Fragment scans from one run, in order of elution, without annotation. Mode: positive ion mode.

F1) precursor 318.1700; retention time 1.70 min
strong (>30%): 84.050 86.103 132.085 132.108 143.123 144.087 159.096
medium (5-30%): 84.085 96.050 102.061 110.075 124.044 130.068 141.069 142.072 142.090 152.110 169.062 170.064 172.119 173.134 189.129

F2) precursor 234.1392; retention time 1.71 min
strong (>30%): 110.076
medium (5-30%): 70.071 72.086 83.065 84.086 86.102 87.103 93.050 116.077 120.084 156.084 166.068 178.141

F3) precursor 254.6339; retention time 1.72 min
strong (>30%): 84.051 110.077
medium (5-30%): 86.103 111.080 120.085 143.122 195.115 227.117
weak (<5%): 83.065 93.051 96.049 97.047 125.073 148.119 156.084 167.124 169.068 178.135 181.109 196.123 234.129 251.152

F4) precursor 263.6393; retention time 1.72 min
strong (>30%): 110.077
medium (5-30%): 84.051 86.103 111.079 143.123 227.118
weak (<5%): 83.066 93.051 95.065 102.061 136.091 138.071 141.071 156.082 166.066 178.138 181.113 209.108 223.159 234.126 245.143 251.153

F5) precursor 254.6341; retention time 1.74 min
strong (>30%): 110.076
medium (5-30%): 84.051 86.103 111.080 195.117 209.109 227.120
weak (<5%): 83.065 84.084 93.050 120.086 122.079 141.070 143.125 156.081 166.064 175.126 178.142 181.112 190.136 234.132 251.157

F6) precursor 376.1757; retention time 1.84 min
strong (>30%): 84.050 86.102 102.060 110.076 132.107 181.065 183.117 199.076 201.129 217.088 227.119
medium (5-30%): 139.056 141.108 166.089 172.065 182.051 197.135 211.111 227.072 229.121 235.161 247.133

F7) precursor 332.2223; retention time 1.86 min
strong (>30%): 86.102 185.171
medium (5-30%): 72.088 84.050 102.059 120.071 146.065 159.096 183.117 187.150 197.136 201.129 213.166 219.138
weak (<5%): 84.087 87.107 129.106 130.055 155.085 155.124 166.058 186.172

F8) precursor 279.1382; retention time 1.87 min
strong (>30%): 116.076 136.081
medium (5-30%): 70.072 84.086 91.060 110.076 119.054 120.086 137.083 156.082
weak (<5%): 72.085 86.102 88.047 92.065 114.062 118.068 129.108 146.066 157.083 175.092 200.074 234.168

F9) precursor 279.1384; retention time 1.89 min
strong (>30%): 136.081
medium (5-30%): 70.072 91.060 116.076 119.054 120.086
weak (<5%): 84.051 84.087 103.062 107.054 110.076 114.058 117.080 129.106 130.070 137.083 138.087 147.048 156.081 166.090 175.089 200.077

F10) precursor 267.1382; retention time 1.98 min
strong (>30%): 84.050 110.077 111.080
medium (5-30%): 83.066 86.103 93.051 112.083 120.086 166.089 227.119
weak (<5%): 85.055 86.057 103.063 121.088 141.071 143.076 156.082 168.072 188.075 228.121 229.124 234.128

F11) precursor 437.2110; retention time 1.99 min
strong (>30%): 110.077 136.081 156.082 203.107
medium (5-30%): 70.072 84.051 86.103 102.059 137.084 146.065 148.064 157.084 188.074 189.077 204.112 207.117 208.119
weak (<5%): 111.079 130.055 141.071 169.138 197.133

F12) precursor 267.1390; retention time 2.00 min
strong (>30%): 84.051 110.077 111.079
medium (5-30%): 83.067 86.102 112.083 120.086 166.092 182.115 209.107 227.120
weak (<5%): 85.053 87.105 91.060 93.054 102.062 103.061 129.108 183.154 211.150 228.121 229.125

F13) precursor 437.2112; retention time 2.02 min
strong (>30%): 110.077 136.081 156.082 203.108
medium (5-30%): 70.073 86.102 111.079 137.083 148.067 157.083 188.075 189.079 204.113 207.118
weak (<5%): 84.050 102.060 130.055 169.139 227.110 230.118 254.151 391.206

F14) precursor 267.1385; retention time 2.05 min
strong (>30%): 84.051 110.077 111.078 120.086
medium (5-30%): 74.067 85.053 86.103 112.083 143.123 146.065 166.092 211.149 227.118 228.121 229.123
weak (<5%): 83.068 93.050 95.066 121.087 138.074 144.124 188.072

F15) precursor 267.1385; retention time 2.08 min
strong (>30%): 84.051 110.077 111.079 120.086
medium (5-30%): 74.066 83.067 85.054 86.101 93.051 98.066 103.061 121.089 149.062 156.083 166.070 166.092 209.109 227.120 228.123
weak (<5%): 94.051 146.064 158.087

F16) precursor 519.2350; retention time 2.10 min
strong (>30%): 197.133 215.144 241.086 259.098
medium (5-30%): 84.051 86.102 102.061 129.071 130.055 148.066 198.135 213.092 216.148 225.127 243.138 260.100 277.110 354.172
weak (<5%): 170.123 195.082 242.090 244.138

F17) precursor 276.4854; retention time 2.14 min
strong (>30%): 110.077 136.081 156.082
medium (5-30%): 70.071 84.086 86.103 91.060 116.077 119.054 120.087 129.109 137.085 173.133 209.099
weak (<5%): 72.088 74.067 118.070 132.108 133.036 155.124 185.061 231.130

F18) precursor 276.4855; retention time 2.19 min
strong (>30%): 110.076 119.054 129.109 136.081 156.082
medium (5-30%): 70.072 72.087 83.068 84.051 84.087 86.102 91.059 110.102 116.076 120.087 128.112 137.081 139.093 173.135 200.113 231.127
weak (<5%): 226.126

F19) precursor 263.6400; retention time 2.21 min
strong (>30%): 110.077
medium (5-30%): 84.051 86.102 111.080 143.123 227.119
weak (<5%): 70.072 83.066 93.050 95.067 102.061 138.072 141.071 156.082 166.067 178.139 181.113 209.108 223.160 228.121 245.144 251.155

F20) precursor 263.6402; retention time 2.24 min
strong (>30%): 110.077
medium (5-30%): 84.051 86.103 93.050 111.080 143.123 227.119
weak (<5%): 83.066 95.066 102.061 138.072 141.072 156.082 166.067 178.140 181.114 209.109 223.160 234.128 244.170 245.145 251.155

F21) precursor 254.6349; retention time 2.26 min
strong (>30%): 110.077 120.085
medium (5-30%): 83.067 84.050 84.088 86.103 93.049 143.123 148.119 156.080 166.066 166.092 181.115 195.114 227.122
weak (<5%): 121.090 122.078 141.070 223.159

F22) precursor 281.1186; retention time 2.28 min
strong (>30%): 120.086
medium (5-30%): 88.046 91.061 103.060 110.076 121.089 130.070 136.080 166.093 172.081 175.092 182.066 200.076
weak (<5%): 84.087 107.057 116.077 129.106 131.057 144.086 146.067 149.069 157.072

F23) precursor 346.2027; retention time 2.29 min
strong (>30%): 72.088 102.061 183.118 201.129
medium (5-30%): 84.051 118.092 138.097 155.124 156.108 184.121 202.131 217.159
weak (<5%): 73.091 85.052 86.102 110.102 129.071 129.108 139.100 157.109 211.114 229.124

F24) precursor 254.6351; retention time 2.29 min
strong (>30%): 110.077 120.086
medium (5-30%): 84.051 86.103 93.047 111.078 141.072 148.118 166.091 195.117 227.119
weak (<5%): 95.065 103.059 121.091 138.074 143.125 147.118 251.153

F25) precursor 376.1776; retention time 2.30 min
strong (>30%): 84.051 86.103 102.060 132.108 181.066 199.077 201.129 217.088 247.134
medium (5-30%): 88.045 110.077 136.046 139.056 141.107 155.087 166.092 182.051 183.118 187.114 212.098 227.072 245.082

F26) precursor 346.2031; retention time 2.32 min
strong (>30%): 72.088 102.061 183.118 201.129
medium (5-30%): 84.051 118.092 138.097 155.123 156.108 184.120 202.132 217.160
weak (<5%): 73.090 85.054 86.103 103.065 129.071 139.100 157.109 171.155 211.114 229.124

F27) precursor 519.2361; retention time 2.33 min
strong (>30%): 197.134 215.145 241.087 259.098
medium (5-30%): 84.051 86.103 102.061 130.056 148.066 170.123 198.136 213.092 216.147 225.130 243.140 244.140 260.100 277.109 372.183
weak (<5%): 129.072 242.090 354.173

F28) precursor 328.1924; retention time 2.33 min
strong (>30%): 183.119 195.118
medium (5-30%): 70.072 72.088 84.051 84.088 86.104 102.061 110.078 118.092 120.072 125.078 129.106 138.097 155.122 184.123 326.187
weak (<5%): 141.109 147.119 167.124 201.133 211.114

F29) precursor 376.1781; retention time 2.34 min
strong (>30%): 84.051 86.103 102.061 132.108 181.067 199.077 201.129 217.088 247.135
medium (5-30%): 88.046 139.056 141.108 154.055 155.087 166.092 172.067 182.069 183.119 187.113 212.098 227.072 245.083

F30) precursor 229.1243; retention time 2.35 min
strong (>30%): 72.088 84.051 86.102 116.076
medium (5-30%): 70.073 84.088 85.047 102.062 110.078 113.113 118.092 138.097 141.109 155.124 183.119
weak (<5%): 69.075 110.104 113.040 129.106 132.109 142.111 211.114

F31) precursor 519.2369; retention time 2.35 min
strong (>30%): 197.135 215.145 241.088 243.140 259.099
medium (5-30%): 84.051 86.103 102.061 130.056 148.067 170.124 198.137 213.093 216.148 225.129 242.091 244.141 260.101 277.108 372.183
weak (<5%): 195.083 354.173

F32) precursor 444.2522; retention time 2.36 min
strong (>30%): 147.082 230.120 244.135
medium (5-30%): 70.073 86.103 130.056 133.067 169.138 173.134 185.170 213.092 227.108 231.123 245.138
weak (<5%): 116.076 148.085 159.096 174.138 197.135 201.129 228.111 263.111

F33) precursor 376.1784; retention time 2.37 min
strong (>30%): 84.051 86.103 102.061 132.108 181.067 199.077 201.129 217.088 247.135
medium (5-30%): 88.046 136.045 139.056 141.108 154.056 155.088 166.092 182.069 183.119 187.114 212.098 227.072 245.083

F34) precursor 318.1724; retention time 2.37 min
strong (>30%): 84.051 86.103 132.108 141.072 143.124 189.129
medium (5-30%): 84.087 96.051 102.061 113.077 129.108 144.128 159.083 169.067 172.121
weak (<5%): 87.105 110.077 133.111 142.076 171.118 187.078 254.156

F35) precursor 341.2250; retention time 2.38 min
strong (>30%): 70.073 110.077 147.119 155.098 244.172 266.131
medium (5-30%): 84.051 84.087 86.103 116.077 127.092 129.108 130.057 130.091 147.081 226.161 244.135 249.104 288.115 305.143 323.154 341.224

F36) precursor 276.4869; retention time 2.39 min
strong (>30%): 86.103 110.078 129.108 156.083
medium (5-30%): 70.072 72.086 74.067 84.050 84.087 95.067 111.080 120.087 128.112 130.111 136.082 155.122 157.085 159.098 166.092 173.135 231.134 232.132

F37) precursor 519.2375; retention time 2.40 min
strong (>30%): 197.135 215.145 241.088 259.099
medium (5-30%): 84.051 86.103 102.061 130.056 148.067 198.137 213.093 216.148 225.130 242.092 243.140 260.102 277.110 354.173 372.183
weak (<5%): 170.123 195.082 244.142

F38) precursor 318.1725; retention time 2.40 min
strong (>30%): 84.051 86.103 132.108 141.072 143.124 189.129
medium (5-30%): 96.050 102.061 113.077 129.108 144.127 159.083 169.067 172.122
weak (<5%): 84.087 87.106 110.078 133.110 171.118 187.076 217.141 254.156

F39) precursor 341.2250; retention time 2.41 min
strong (>30%): 70.072 110.077 147.118 155.099 244.172 266.131
medium (5-30%): 84.088 86.103 116.077 129.108 130.057 130.092 147.082 221.110 226.162 244.138 248.120 249.105 288.115 305.143 323.153 341.226

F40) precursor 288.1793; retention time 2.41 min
strong (>30%): 70.072 72.088 84.087 86.103 116.077 127.093 129.109 130.092 143.124 147.119 173.134 262.147
medium (5-30%): 74.067 84.051 101.077 110.077 120.086 128.113 155.088 209.097 244.174 245.120

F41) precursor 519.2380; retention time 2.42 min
strong (>30%): 197.135 215.145 241.088 259.099
medium (5-30%): 84.051 86.103 102.061 130.056 148.067 198.138 213.093 216.149 225.130 243.140 260.102 277.110
weak (<5%): 170.124 195.083 242.091 244.143 354.173 372.184

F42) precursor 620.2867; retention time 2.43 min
strong (>30%): 148.067 187.150 197.135 215.145 231.104 241.088 259.099 326.178
medium (5-30%): 86.103 102.061 203.109 213.093 260.102 277.110 344.189 360.148 388.142 406.153 473.232 507.202 540.014 620.288

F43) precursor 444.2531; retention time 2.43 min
strong (>30%): 147.083 230.120 244.136
medium (5-30%): 70.072 86.103 130.056 133.067 169.140 173.135 185.171 213.094 227.109 231.123 245.138
weak (<5%): 148.086 159.097 174.138 197.134 201.128 213.166 228.113 263.113

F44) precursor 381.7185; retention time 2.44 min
strong (>30%): 129.108 136.082
medium (5-30%): 84.087 91.061 119.055 129.072 137.085 147.050 181.103 215.145 239.157 240.141
weak (<5%): 70.072 84.052 101.077 128.088 130.111 146.099 202.093 211.125 216.149 239.120

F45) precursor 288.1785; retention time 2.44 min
strong (>30%): 70.072 84.088 86.103 116.078 127.093 129.108 130.092 143.124 147.119 173.134 244.170
medium (5-30%): 72.088 84.050 110.078 120.087 128.114 141.109 155.088 155.125 180.109 191.091 262.148

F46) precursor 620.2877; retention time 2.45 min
strong (>30%): 148.067 187.151 197.135 215.146 231.104 241.089 259.099 326.179
medium (5-30%): 86.103 102.061 203.109 213.094 260.102 277.110 344.188 360.148 388.143 406.154 473.233 507.203 540.015 620.288

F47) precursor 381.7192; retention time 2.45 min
strong (>30%): 129.109 136.082
medium (5-30%): 84.051 84.088 91.061 119.056 120.087 129.072 137.085 147.051 181.104 215.145 239.157 240.140
weak (<5%): 70.072 101.078 128.088 130.111 146.099 211.126 216.148 239.122

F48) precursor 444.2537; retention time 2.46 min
strong (>30%): 147.083 230.120 244.136
medium (5-30%): 70.073 86.103 130.056 133.067 173.135 185.172 213.094 227.109 231.123 245.138
weak (<5%): 116.077 148.085 159.098 169.140 174.137 197.135 201.130 213.166 214.097

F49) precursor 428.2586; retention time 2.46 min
strong (>30%): 147.083 244.136
medium (5-30%): 70.073 86.103 130.056 157.140 227.109 245.139
weak (<5%): 84.052 110.078 129.108 148.085 157.104 158.143 183.118 183.156 185.100 185.135 199.116 200.111 228.112 357.220

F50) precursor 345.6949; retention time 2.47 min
strong (>30%): 84.088 86.103 129.109 130.093 147.119 173.135 262.146
medium (5-30%): 72.088 110.078 127.093 128.114 142.128 155.124 157.105 183.120 185.062 187.150 201.130 226.125 244.136 245.121 263.151

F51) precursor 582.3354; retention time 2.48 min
strong (>30%): 129.109 215.146 582.336
medium (5-30%): 84.088 129.073 130.112 216.149 240.105 240.142 343.242 351.175 368.201 465.255
weak (<5%): 70.073 195.083 212.110 239.157 241.144 352.178 466.258 564.325 565.313

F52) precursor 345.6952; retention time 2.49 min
strong (>30%): 84.088 86.103 110.078 127.093 129.109 130.093 147.120 173.135 262.147
medium (5-30%): 70.073 72.088 84.052 116.077 128.114 157.103 183.119 185.062 197.099 201.130 226.126 244.137 245.120

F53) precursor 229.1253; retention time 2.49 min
strong (>30%): 72.088 84.052 116.077
medium (5-30%): 70.073 84.088 85.054 86.104 118.093 138.098 141.109 155.125 183.120
weak (<5%): 69.078 110.077 110.101 113.041 113.114 129.109 169.106

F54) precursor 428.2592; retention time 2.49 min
strong (>30%): 147.083 244.136
medium (5-30%): 70.073 86.103 130.056 157.140 227.109 245.139
weak (<5%): 84.051 115.093 129.108 148.086 157.104 158.143 183.120 185.099 185.135 199.115 228.112 229.124 246.143 344.188

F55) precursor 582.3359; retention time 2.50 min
strong (>30%): 129.109 215.146 582.337
medium (5-30%): 84.088 129.073 130.112 216.149 240.106 240.142 343.243 351.175 368.202 465.256
weak (<5%): 70.073 195.083 212.110 239.158 241.145 344.246 466.259 564.325 565.314

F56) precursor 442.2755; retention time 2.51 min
strong (>30%): 147.083 230.121 244.137
medium (5-30%): 70.073 86.104 130.057 133.067 169.140 173.136 185.172 213.094 227.110 231.124 245.140
weak (<5%): 115.093 116.077 148.086 174.138 197.136 201.131 213.167 214.098

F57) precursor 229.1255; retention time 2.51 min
strong (>30%): 72.088 84.051
medium (5-30%): 70.072 86.104 116.077 118.093 138.098 155.124 183.120
weak (<5%): 69.077 73.093 84.087 85.054 98.069 110.077 110.101 113.039 113.114 127.091 129.107 137.115 141.109

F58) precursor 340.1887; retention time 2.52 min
strong (>30%): 110.078 155.100 266.133 323.154
medium (5-30%): 70.073 84.051 86.103 111.080 130.057 147.083 186.095 221.112 227.110 244.137 248.121 249.106 260.122 287.133 288.117 305.144 306.135 324.156

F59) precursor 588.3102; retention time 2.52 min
strong (>30%): 187.115 202.089 285.127 303.138
medium (5-30%): 129.109 174.094 185.063 188.118 198.094 257.131 259.111 268.101 275.143 286.117 286.185 304.134 356.202 357.186 384.197 385.188 402.207 403.198

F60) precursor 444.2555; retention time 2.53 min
strong (>30%): 147.083 244.137
medium (5-30%): 70.073 86.104 130.057 173.136 227.110 230.121 245.140
weak (<5%): 115.093 128.114 133.067 148.086 169.141 174.139 185.172 198.132 201.130 213.094 228.113 231.124 246.142

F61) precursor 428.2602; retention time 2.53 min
strong (>30%): 147.084 244.137
medium (5-30%): 70.073 86.103 130.057 157.141 227.110 245.140
weak (<5%): 84.052 115.093 148.087 158.144 185.136 198.130 226.127 228.113 246.141

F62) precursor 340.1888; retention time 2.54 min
strong (>30%): 110.078 155.100 266.133 305.144 323.155
medium (5-30%): 70.073 86.104 111.081 130.057 147.084 186.095 221.112 227.111 244.137 248.122 249.106 260.122 267.135 287.132 288.118 306.132 324.157

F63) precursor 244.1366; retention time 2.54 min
strong (>30%): 70.073 84.088 120.088 130.056
medium (5-30%): 84.052 86.103 103.062 110.079 129.110 130.093 147.084 147.121 197.135 227.110 244.135
weak (<5%): 102.063 111.078 112.093 115.093 141.108 156.083 217.138

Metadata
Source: Staphylococcus aureus
Acquired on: maXis
Preparation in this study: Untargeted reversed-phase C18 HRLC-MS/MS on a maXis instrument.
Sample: medium: RPMI; method: RP-C18 untargeted LC-MS/MS, maXis
Dataset: UCSD U01 iARM Set01 COM01 RPMI Metabolomics Untargeted RP-C18
